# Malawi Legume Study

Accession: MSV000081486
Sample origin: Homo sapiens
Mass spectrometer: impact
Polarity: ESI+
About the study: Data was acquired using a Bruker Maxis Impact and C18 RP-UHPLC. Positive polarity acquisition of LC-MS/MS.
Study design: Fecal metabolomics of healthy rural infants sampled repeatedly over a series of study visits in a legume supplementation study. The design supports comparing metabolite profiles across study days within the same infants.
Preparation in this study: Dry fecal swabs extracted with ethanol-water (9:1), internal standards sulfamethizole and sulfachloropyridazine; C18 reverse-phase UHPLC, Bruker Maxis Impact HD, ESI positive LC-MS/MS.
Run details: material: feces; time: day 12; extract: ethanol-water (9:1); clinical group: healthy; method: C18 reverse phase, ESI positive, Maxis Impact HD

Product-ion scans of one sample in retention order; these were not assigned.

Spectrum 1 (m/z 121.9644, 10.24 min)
strong (>30%): 121.9673
medium (5-30%): 105.0710

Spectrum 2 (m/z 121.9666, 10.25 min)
strong (>30%): 121.9658
weak (<5%): 98.0053 106.9529

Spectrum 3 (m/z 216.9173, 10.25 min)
strong (>30%): 80.9474
medium (5-30%): 90.9764 121.0895 135.9273 174.9844 190.0962 200.1169

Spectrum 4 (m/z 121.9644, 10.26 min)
strong (>30%): 121.9668 122.0969
medium (5-30%): 122.0691

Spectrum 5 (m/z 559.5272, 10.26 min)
strong (>30%): 90.9761 158.9634 190.0491 218.9256 226.9507 227.9558 233.0238 272.9839 290.9629 312.2509 356.0157 362.9064 420.2877 431.2269 457.2726 458.2507 493.3235 497.3240 515.3195 557.2927 557.3608 557.4291

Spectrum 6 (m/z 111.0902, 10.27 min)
strong (>30%): 111.0927
medium (5-30%): 98.0095 106.0164

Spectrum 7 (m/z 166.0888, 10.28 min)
strong (>30%): 124.0874
medium (5-30%): 125.0767 149.0821
weak (<5%): 81.0409 85.0327 107.0604 124.0613 148.0849

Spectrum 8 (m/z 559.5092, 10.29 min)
strong (>30%): 559.5167
medium (5-30%): 158.9690 515.3231
weak (<5%): 90.9808 107.9627 179.1104 188.0208 200.9507 212.2515 222.9784 234.0198 255.9773 294.9538 356.1789 360.9433 362.9417 421.1847 519.0510 556.5177 557.0033 557.3593 557.5023

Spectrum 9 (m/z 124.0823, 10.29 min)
strong (>30%): 83.0599 107.0603

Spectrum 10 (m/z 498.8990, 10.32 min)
strong (>30%): 90.9788 158.9661 226.9514
medium (5-30%): 135.0033 160.9705 176.1384 198.9897 226.8845 227.0259 230.9808 243.9365 297.1165 298.9703 360.9854 362.9290 428.2109 431.9825 432.8721 435.0963 450.9895 457.2837 496.2437

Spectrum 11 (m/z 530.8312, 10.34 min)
strong (>30%): 158.9645 226.9542
medium (5-30%): 80.9495 87.9796 90.9768 125.0317 162.0479 173.0141 217.1656 253.0669 258.0094 269.1380 270.2552 279.0002 294.9101 318.9909 320.8635 398.9864 404.9096 436.9454 458.9422 503.0959

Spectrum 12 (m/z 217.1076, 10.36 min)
strong (>30%): 217.1049
medium (5-30%): 80.9494 90.9767 147.9795 162.1277 177.1268

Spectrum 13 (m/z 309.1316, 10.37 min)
strong (>30%): 309.1321
medium (5-30%): 90.9785 264.1445 307.1513 307.1866
weak (<5%): 81.0301 97.1027 108.0534 172.9858 221.1190 254.0183 257.9895 288.3220 307.1198

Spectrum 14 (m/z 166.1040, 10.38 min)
strong (>30%): 124.0874
medium (5-30%): 84.0383 84.0624 125.0718
weak (<5%): 107.0617 125.1087 126.1022 148.0846 149.0815

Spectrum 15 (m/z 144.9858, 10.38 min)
strong (>30%): 121.9667
medium (5-30%): 131.9623 144.9838
weak (<5%): 123.9617

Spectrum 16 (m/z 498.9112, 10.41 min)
strong (>30%): 90.9771 226.9526
medium (5-30%): 87.0469 123.0367 158.9615 181.0824 215.0205 239.9839 257.0998 273.0913 294.9500 297.0280 347.9625 357.1998 362.9201 377.2276 410.2240 412.9470 496.3393 496.8246 497.2432 497.3294

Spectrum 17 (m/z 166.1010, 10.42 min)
strong (>30%): 124.0877 166.0982
medium (5-30%): 125.0730 125.0889
weak (<5%): 84.0473 85.0400 103.0933

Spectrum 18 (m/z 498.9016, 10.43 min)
strong (>30%): 226.9527
medium (5-30%): 90.9748 158.9651 184.9782 185.0754 209.0430 211.0950 228.9783 231.0681 295.8908 296.9769 317.8889 318.8700 413.2421 430.9175 457.2840 496.5666
weak (<5%): 145.0834 232.0907 348.1851 411.2910 496.2551

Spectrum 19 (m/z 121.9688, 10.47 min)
strong (>30%): 121.9675
medium (5-30%): 121.9401 122.0727 122.0993

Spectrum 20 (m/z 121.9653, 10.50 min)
strong (>30%): 121.9665
medium (5-30%): 83.0540 98.9486
weak (<5%): 80.9390
